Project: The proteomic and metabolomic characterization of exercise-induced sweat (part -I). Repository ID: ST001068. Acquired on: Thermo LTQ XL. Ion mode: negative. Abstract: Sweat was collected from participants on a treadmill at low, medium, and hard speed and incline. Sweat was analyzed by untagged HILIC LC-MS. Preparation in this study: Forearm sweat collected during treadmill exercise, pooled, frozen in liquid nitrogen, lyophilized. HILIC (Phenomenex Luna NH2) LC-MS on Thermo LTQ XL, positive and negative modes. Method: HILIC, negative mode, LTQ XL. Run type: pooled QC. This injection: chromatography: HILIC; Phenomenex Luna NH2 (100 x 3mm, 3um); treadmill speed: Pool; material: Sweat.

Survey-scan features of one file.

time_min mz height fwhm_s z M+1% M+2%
10.13 135.031 2.8e4 3 - - -
10.16 136.052 1.9e4 5 - - -
10.17 109.041 3.0e4 4 - - -
10.22 107.025 2.2e4 2 - - -
10.26 186.789 2.0e4 2 - - -
10.27 136.052 2.8e4 9 - - -
10.27 134.037 2.2e4 2 - - -
10.31 186.809 2.5e4 3 - - -
10.31 107.045 2.5e4 1 - - -
10.32 135.030 3.6e4 11 - - -
10.32 122.037 1.7e4 3 - - -
10.34 134.036 1.9e4 3 - - -
10.35 120.057 2.1e4 2 - - -
10.35 174.957 2.4e4 3 - - -
10.41 107.045 2.9e4 3 - - -
10.47 121.030 3.1e4 9 - - -
10.47 145.052 1.9e4 2 - - -
10.49 135.031 2.4e4 4 - - -
10.50 129.056 1.7e4 3 - - -
10.51 120.057 2.8e4 2 - - -
10.54 186.807 2.5e4 1 - - -
10.62 121.030 2.4e4 3 - - -
10.65 104.036 3.4e4 10 - - -
10.66 122.037 2.2e4 2 - - -
10.67 111.020 2.2e4 1 - - -
10.67 108.021 1.5e4 2 - - -
10.68 134.036 3.0e4 7 - - -
10.70 130.967 4.3e4 11 - - -
10.70 304.914 7.3e4 6 - - -
10.70 186.801 2.1e4 2 - - -
10.71 175.960 6.4e4 7 - - -
10.71 146.962 7.8e4 10 - - -
10.71 178.949 4.3e4 7 - - -
10.73 135.030 3.0e4 6 - - -
10.73 145.052 2.9e4 6 - - -
10.73 120.057 2.8e4 3 - - -
10.73 128.960 2.7e4 4 - - -
10.74 174.957 1.7e6 14 - - -
10.74 176.959 3.0e4 2 - - -
10.76 123.020 1.9e4 1 - - -
10.79 121.030 2.7e4 13 - - -
10.80 145.052 2.5e4 3 - - -
10.80 176.960 2.2e4 1 - - -
10.84 122.037 2.0e4 2 - - -
10.87 134.037 2.9e4 8 - - -
10.87 109.041 4.8e4 9 - - -
10.89 130.967 3.1e4 1 - - -
10.91 122.036 2.7e4 2 - - -
10.91 186.804 2.5e4 2 - - -
10.92 114.020 2.5e4 14 - - -
10.93 135.031 2.6e4 5 - - -
10.94 121.030 3.6e4 20 - - -
10.96 106.041 7.6e5 67 - - -
10.96 122.037 3.3e4 3 - - -
10.96 130.967 2.6e4 4 - - -
10.97 120.057 1.9e4 2 - - -
10.98 107.026 3.9e4 9 - - -
10.98 104.036 2.2e4 4 - - -
11.01 111.021 2.0e4 2 - - -
11.03 135.030 2.3e4 7 - - -
11.07 108.021 2.4e4 3 - - -
11.08 114.020 1.9e4 2 - - -
11.10 186.816 2.6e4 2 - - -
11.12 134.037 2.6e4 7 - - -
11.12 111.021 2.4e4 3 - - -
11.15 104.036 1.7e4 2 - - -
11.16 114.020 3.8e4 3 - - -
11.16 145.052 2.1e4 2 - - -
11.19 135.030 3.0e4 10 - - -
11.19 107.045 3.8e4 15 - - -
11.19 108.021 2.1e4 5 - - -
11.21 122.037 2.5e4 5 - - -
11.22 125.036 1.6e4 3 - - -
11.23 146.961 1.7e4 2 - - -
11.25 113.036 1.6e4 2 - - -
11.27 145.053 2.4e4 6 - - -
11.28 122.036 2.1e4 2 - - -
11.28 125.036 2.0e4 2 - - -
11.28 186.800 1.9e4 2 - - -
11.29 123.020 2.1e4 2 - - -
11.32 104.036 2.3e4 6 - - -
11.34 134.036 3.0e4 16 - - -
11.36 111.021 2.0e4 3 - - -
11.39 145.052 2.1e4 2 - - -
11.41 114.020 1.8e4 6 - - -
11.43 111.021 2.2e4 2 - - -
11.54 114.020 2.8e4 7 - - -
11.54 120.057 2.4e4 2 - - -
11.57 136.052 4.4e4 34 - - -
11.60 111.020 2.3e4 4 - - -
11.60 129.056 1.7e4 2 - - -
11.61 145.052 2.5e4 10 - - -
11.64 120.057 1.7e4 2 - - -
11.69 135.031 2.2e4 7 - - -
11.69 104.036 2.2e4 3 - - -
11.70 145.052 2.3e4 4 - - -
11.72 111.020 2.1e4 4 - - -
11.75 121.030 3.4e4 33 - - -
11.76 104.036 2.9e4 5 - - -
11.76 186.822 1.7e4 2 - - -
11.79 128.960 4.2e4 15 - - -
11.80 134.037 1.9e4 2 - - -
11.86 128.054 1.5e4 3 - - -
11.87 104.036 2.6e4 2 - - -
11.88 186.804 2.4e4 5 - - -
11.90 134.037 2.0e4 3 - - -
11.94 107.045 2.3e4 2 - - -
11.95 129.056 2.2e4 3 - - -
12.00 104.036 1.9e4 5 - - -
12.05 136.052 2.1e4 3 - - -
12.06 174.957 3.1e4 2 - - -
12.06 129.056 2.0e4 2 - - -
12.10 134.036 1.9e4 3 - - -
12.10 136.052 2.5e4 3 - - -
12.11 129.056 2.0e4 2 - - -
12.12 135.030 2.5e4 8 - - -
12.18 186.809 2.0e4 1 - - -
12.29 129.056 2.9e4 2 - - -
12.33 104.036 2.3e4 3 - - -
12.38 100.961 2.3e4 3 - - -
12.40 129.056 1.6e4 1 - - -
12.47 121.030 3.3e4 37 - - -
12.50 135.030 2.8e4 23 - - -
12.52 129.056 2.4e4 5 - - -
12.60 135.030 2.4e4 1 - - -
12.63 129.056 2.5e4 3 - - -
12.68 140.986 2.1e4 2 - - -
12.69 129.057 2.3e4 1 - - -
12.71 140.987 1.7e4 2 - - -
12.73 121.030 3.0e4 11 - - -
12.77 128.960 3.4e4 6 - - -
12.79 135.030 3.0e4 10 - - -
12.81 129.056 3.0e4 8 - - -
12.83 186.801 3.1e4 2 - - -
12.87 129.056 2.5e4 3 - - -
12.88 186.794 2.7e4 2 - - -
12.92 140.987 3.1e4 3 - - -
12.94 135.030 3.2e4 9 - - -
12.95 186.811 2.8e4 2 - - -
12.95 121.030 3.1e4 9 - - -
12.98 129.056 2.7e4 3 - - -
12.98 186.806 2.4e4 2 - - -
13.00 121.030 4.2e4 3 - - -
13.01 129.056 3.6e4 6 - - -
13.01 140.987 2.7e4 4 - - -
13.04 104.036 2.4e4 2 - - -
13.06 128.960 2.6e4 1 - - -
13.07 186.808 2.7e4 3 - - -
13.10 121.030 3.3e4 2 - - -
13.12 186.815 2.1e4 3 - - -
13.13 128.960 1.8e4 3 - - -
13.17 128.961 2.0e4 2 - - -
13.21 121.030 2.8e4 7 - - -
13.22 135.031 3.5e4 11 - - -
13.24 129.057 2.1e4 2 - - -
13.24 186.806 2.7e4 2 - - -
13.31 140.987 2.5e4 1 - - -
13.35 129.057 2.2e4 1 - - -
13.36 140.987 2.7e4 3 - - -
13.36 186.807 3.2e4 1 - - -
13.37 121.030 3.8e4 9 - - -
13.39 135.030 3.1e4 14 - - -
13.49 129.056 3.8e4 5 - - -
13.51 121.030 2.6e4 3 - - -
13.53 140.987 3.2e4 2 - - -
13.61 186.809 2.6e4 2 - - -
13.61 135.030 3.5e4 11 - - -
13.67 121.030 2.6e4 3 - - -
13.67 129.056 3.3e4 7 - - -
13.70 186.823 2.5e4 3 - - -
13.74 128.960 3.2e4 2 - - -
13.74 129.056 2.6e4 2 - - -
13.76 135.031 3.0e4 6 - - -
13.79 129.056 2.9e4 2 - - -
13.79 128.960 1.9e4 2 - - -
13.81 121.030 2.9e4 3 - - -
13.83 186.804 2.6e4 2 - - -
13.85 186.811 3.4e4 2 - - -
13.85 135.030 2.6e4 5 - - -
13.91 129.056 3.5e4 5 - - -
13.96 129.056 2.8e4 4 - - -
13.99 135.030 3.8e4 4 - - -
14.00 121.030 2.9e4 2 - - -
14.01 186.807 2.9e4 2 - - -
14.04 135.031 3.4e4 2 - - -
14.07 186.825 2.9e4 1 - - -
14.08 186.797 3.0e4 4 - - -
14.11 135.030 3.1e4 3 - - -
14.18 135.030 3.7e4 7 - - -
14.23 129.056 2.9e4 7 - - -
14.24 257.070 2.9e4 2 - - -
14.25 186.817 3.5e4 2 - - -
14.34 135.031 3.4e4 3 - - -
14.35 128.960 3.3e4 4 - - -
14.36 121.030 3.2e4 3 - - -
14.40 129.056 3.1e4 8 - - -
14.45 128.960 2.2e4 2 - - -
14.46 257.070 3.6e4 11 - - -
14.50 128.960 2.6e4 2 - - -
14.51 100.961 6.9e4 85 - - -
14.53 186.794 3.0e4 2 - - -
14.54 129.056 3.6e4 8 - - -
14.61 121.030 2.9e4 2 - - -
14.62 135.030 4.3e4 3 - - -
14.65 129.056 3.2e4 4 - - -
14.66 257.070 3.7e4 4 - - -
14.73 257.070 2.8e4 4 - - -
14.74 135.030 3.7e4 1 - - -
14.77 186.799 3.2e4 1 - - -
14.78 186.822 2.4e4 1 - - -
14.79 135.030 3.7e4 2 - - -
14.79 128.960 2.5e4 2 - - -
14.79 121.030 3.1e4 2 - - -
14.83 186.800 3.8e4 1 - - -
14.85 186.810 3.7e4 1 - - -
14.88 257.069 3.4e4 6 - - -
14.88 129.056 3.1e4 2 - - -
14.92 121.030 2.2e4 1 - - -
14.94 129.056 3.2e4 2 - - -
14.96 186.808 2.5e4 2 - - -
14.97 193.054 2.1e4 1 - - -
15.03 135.030 3.4e4 2 - - -
15.04 186.798 3.7e4 3 - - -
15.05 186.803 4.9e4 2 - - -
15.10 121.030 2.8e4 2 - - -
15.16 128.960 2.9e4 1 - - -
15.16 186.793 2.6e4 2 - - -
15.16 135.031 3.8e4 10 - - -
15.21 129.056 2.9e4 2 - - -
15.23 257.070 4.1e4 6 - - -
15.25 128.960 3.6e4 5 - - -
15.27 186.803 2.6e4 3 - - -
15.29 257.069 3.6e4 6 - - -
15.32 121.030 2.3e4 1 - - -
15.40 129.056 3.9e4 5 - - -
15.40 257.070 3.8e4 5 - - -
15.43 135.030 3.1e4 5 - - -
15.43 128.960 3.9e4 5 - - -
15.46 186.797 2.9e4 2 - - -
15.49 186.794 2.9e4 2 - - -
15.52 257.069 2.6e4 2 - - -
15.53 128.960 2.6e4 2 - - -
15.54 186.811 3.4e4 2 - - -
15.59 129.056 3.6e4 2 - - -
15.61 135.031 3.4e4 2 - - -
15.71 129.057 3.0e4 1 - - -
15.74 128.960 2.9e4 5 - - -
15.76 135.030 3.5e4 4 - - -
15.86 193.053 2.2e4 2 - - -
15.87 137.009 2.1e4 2 - - -
15.89 257.070 2.8e4 3 - - -
15.93 186.816 3.6e4 2 - - -
15.99 129.056 3.0e4 4 - - -
16.02 135.030 3.2e4 2 - - -
16.07 257.070 3.6e4 13 - - -
16.11 129.056 2.9e4 2 - - -
16.15 186.815 2.8e4 3 - - -
16.15 128.960 2.6e4 2 - - -
16.16 135.030 4.1e4 1 - - -
16.20 106.041 1.8e5 3 - - -
16.27 186.812 3.5e4 3 - - -
16.29 128.960 3.5e4 10 - - -
16.29 257.070 3.5e4 3 - - -
16.38 257.070 3.3e4 3 - - -
16.38 128.960 3.8e4 12 - - -
16.46 186.803 4.0e4 4 - - -
16.48 257.070 4.0e4 5 - - -
16.48 135.030 3.1e4 1 - - -
16.55 257.069 2.9e4 2 - - -
16.60 186.816 2.6e4 1 - - -
16.64 128.960 3.7e4 3 - - -
16.70 128.960 2.6e4 2 - - -
16.74 129.056 2.9e4 1 - - -
16.74 128.960 3.1e4 1 - - -
16.81 128.960 3.4e4 5 - - -
16.88 100.961 4.5e4 4 - - -
16.92 129.056 3.1e4 5 - - -
16.93 257.069 3.0e4 3 - - -
16.95 186.814 2.7e4 2 - - -
16.97 135.030 2.4e4 2 - - -
17.02 129.056 2.8e4 2 - - -
17.02 186.804 3.7e4 2 - - -
17.06 257.069 3.6e4 3 - - -
17.12 135.031 4.1e4 3 - - -
17.14 257.071 3.3e4 3 - - -
17.14 128.960 2.6e4 2 - - -
17.23 257.070 2.5e4 3 - - -
17.31 257.071 3.9e4 7 - - -
17.33 186.821 3.8e4 2 - - -
17.33 128.960 4.5e4 11 - - -
17.34 135.030 3.4e4 4 - - -
17.44 257.071 3.6e4 13 - - -
17.44 186.799 3.1e4 2 - - -
17.50 128.960 3.9e4 15 - - -
17.54 100.961 4.1e4 9 - - -
17.71 135.030 2.6e4 1 - - -
17.74 257.068 2.3e4 2 - - -
17.75 186.792 3.2e4 2 - - -
17.80 129.056 2.4e4 2 - - -
17.81 257.071 2.8e4 1 - - -
17.82 128.960 3.8e4 12 - - -
17.84 186.809 3.4e4 2 - - -
17.85 257.071 3.7e4 8 - - -
17.86 129.056 2.7e4 2 - - -
17.94 128.960 4.0e4 3 - - -
17.97 100.961 4.3e4 25 - - -
18.00 128.961 4.1e4 1 - - -
18.00 257.071 3.2e4 5 - - -
18.03 128.960 3.6e4 8 - - -
18.07 100.961 3.9e4 7 - - -
18.16 186.796 3.4e4 3 - - -
18.19 186.809 2.8e4 1 - - -
18.21 100.961 4.0e4 7 - - -
18.26 257.070 3.4e4 8 - - -
18.29 128.960 3.7e4 6 - - -
18.34 128.960 3.1e4 2 - - -
18.35 100.961 4.4e4 7 - - -
18.40 128.960 3.8e4 6 - - -
18.44 257.069 2.7e4 3 - - -
18.46 186.802 2.5e4 1 - - -
18.48 135.031 2.4e4 2 - - -
18.48 257.071 3.4e4 5 - - -
18.49 100.961 4.9e4 3 - - -
18.57 128.960 3.7e4 6 - - -
18.61 100.961 3.8e4 3 - - -
18.62 186.797 3.1e4 2 - - -
18.68 128.960 3.0e4 3 - - -
18.70 100.961 5.1e4 18 - - -
18.70 128.960 4.0e4 2 - - -
18.77 128.960 4.3e4 18 - - -
18.79 257.071 3.6e4 4 - - -
18.83 257.070 3.1e4 3 - - -
18.93 129.056 2.2e4 1 - - -
19.00 257.070 4.0e4 7 - - -
19.05 257.070 3.4e4 2 - - -
19.11 257.070 3.4e4 4 - - -
19.17 128.960 3.6e4 10 - - -
19.17 186.789 2.7e4 2 - - -
19.24 186.809 3.3e4 3 - - -
19.26 257.070 2.6e4 4 - - -
19.27 135.031 2.9e4 1 - - -
19.27 121.030 2.5e4 2 - - -
19.30 128.960 4.0e4 4 - - -
19.37 257.069 2.6e4 2 - - -
19.46 186.808 2.7e4 2 - - -
19.47 257.070 3.6e4 14 - - -
19.64 186.792 2.4e4 1 - - -
19.65 128.960 4.3e4 18 - - -
19.71 128.960 3.8e4 3 - - -
19.73 257.070 3.9e4 13 - - -
19.77 128.960 4.3e4 22 - - -
19.78 100.961 4.2e4 31 - - -
19.83 186.808 3.9e4 3 - - -
19.89 186.814 3.1e4 5 - - -
19.93 257.070 3.3e4 3 - - -
19.93 186.793 2.0e4 2 - - -
19.94 186.817 2.5e4 2 - - -
20.02 186.809 3.1e4 2 - - -
20.03 257.070 3.5e4 7 - - -
20.14 257.070 3.4e4 3 - - -
20.15 186.811 3.3e4 4 - - -
20.19 135.030 2.0e4 2 - - -
20.27 186.801 3.5e4 2 - - -
20.33 100.961 4.5e4 31 - - -
20.37 186.804 3.0e4 2 - - -
20.39 257.070 3.1e4 5 - - -
20.45 257.070 3.5e4 6 - - -
20.52 186.822 2.7e4 2 - - -
20.61 257.070 3.4e4 5 - - -
20.65 186.817 3.1e4 1 - - -
20.67 186.811 2.7e4 2 - - -
20.72 257.070 4.0e4 3 - - -
20.76 128.960 3.8e4 11 - - -
20.77 257.069 2.9e4 2 - - -
20.79 186.806 2.7e4 1 - - -
20.81 186.813 2.4e4 1 - - -
20.97 100.961 3.7e4 9 - - -
20.98 128.960 3.4e4 3 - - -
21.00 257.070 4.0e4 9 - - -
21.00 186.799 3.0e4 4 - - -
21.08 257.070 3.7e4 7 - - -
21.16 128.960 3.0e4 4 - - -
21.22 100.961 3.3e4 9 - - -
21.24 193.055 2.1e4 2 - - -
21.26 128.960 3.0e4 12 - - -
21.34 257.070 3.8e4 13 - - -
21.34 100.961 3.4e4 9 - - -
21.35 186.812 3.0e4 2 - - -
